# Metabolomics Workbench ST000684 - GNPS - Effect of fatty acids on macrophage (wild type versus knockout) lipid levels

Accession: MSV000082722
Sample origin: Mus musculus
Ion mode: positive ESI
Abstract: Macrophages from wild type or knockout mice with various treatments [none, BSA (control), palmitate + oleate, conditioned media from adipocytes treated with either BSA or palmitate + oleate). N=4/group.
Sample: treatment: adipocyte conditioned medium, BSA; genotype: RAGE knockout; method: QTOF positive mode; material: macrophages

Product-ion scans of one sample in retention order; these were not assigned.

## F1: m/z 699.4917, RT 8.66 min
# mass/charge;intensity
147.065;19
207.030;29
208.034;13
221.085;68
222.085;36
281.051;24
282.054;22
295.104;43
296.107;34
369.124;37
370.124;47
429.238;16
444.141;10
579.533;158
601.515;219
681.649;16
681.674;16
682.228;28
699.493;999

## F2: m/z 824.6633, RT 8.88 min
# mass/charge;intensity
226.106;72
551.503;999
639.548;52
789.701;45

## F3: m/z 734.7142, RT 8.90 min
# mass/charge;intensity
59.063;52
184.073;520
185.076;41
463.382;87
491.400;26
549.491;428
609.256;52
615.633;63
632.635;54
633.636;417
634.633;26
635.670;21
657.363;38
674.604;28
674.628;36
698.667;21
699.697;25
716.686;26
717.512;22
717.625;40
717.694;52
734.713;999

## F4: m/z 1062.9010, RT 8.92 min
# mass/charge;intensity
413.267;106
672.625;999

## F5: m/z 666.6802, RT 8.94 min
# mass/charge;intensity
551.504;999

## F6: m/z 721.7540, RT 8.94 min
# mass/charge;intensity
59.063;45
88.112;228
184.073;37
339.289;36
340.294;28
397.275;284
422.372;40
451.216;39
580.534;98
606.564;127
634.649;115
686.612;89
704.626;40
719.274;23
721.755;999

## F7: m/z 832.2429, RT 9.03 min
# mass/charge;intensity
207.032;9
221.084;36
267.002;11
281.052;61
341.016;21
355.070;213
400.986;9
415.037;24
429.090;34
503.105;35
577.125;14
691.660;16
832.243;999

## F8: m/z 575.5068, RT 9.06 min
# mass/charge;intensity
149.023;139
150.026;54
205.085;85
206.089;48
279.159;150
280.162;161
573.670;9
575.499;999

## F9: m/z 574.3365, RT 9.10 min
# mass/charge;intensity
149.023;493
205.085;386
279.159;999

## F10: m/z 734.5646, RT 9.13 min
# mass/charge;intensity
184.072;137
369.358;9
539.510;8
549.485;109
609.258;11
619.580;8
698.716;6
699.698;17
702.675;7
716.708;6
717.435;6
717.701;23
717.724;9
734.564;999

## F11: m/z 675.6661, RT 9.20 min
# mass/charge;intensity
360.351;324
640.628;999
641.689;53
642.089;66
642.291;93
642.482;47
642.669;190
658.639;69
675.665;82

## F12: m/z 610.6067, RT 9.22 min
# mass/charge;intensity
147.119;20
212.102;24
222.077;25
283.266;70
301.134;22
309.331;22
311.277;22
311.297;55
332.173;23
339.283;65
355.063;24
355.080;24
356.069;55
375.392;32
495.444;37
525.540;55
543.556;162
561.550;104
561.582;74
575.480;35
575.497;24
575.520;40
575.583;40
593.528;41
593.583;296
593.609;125
593.639;30
610.611;999
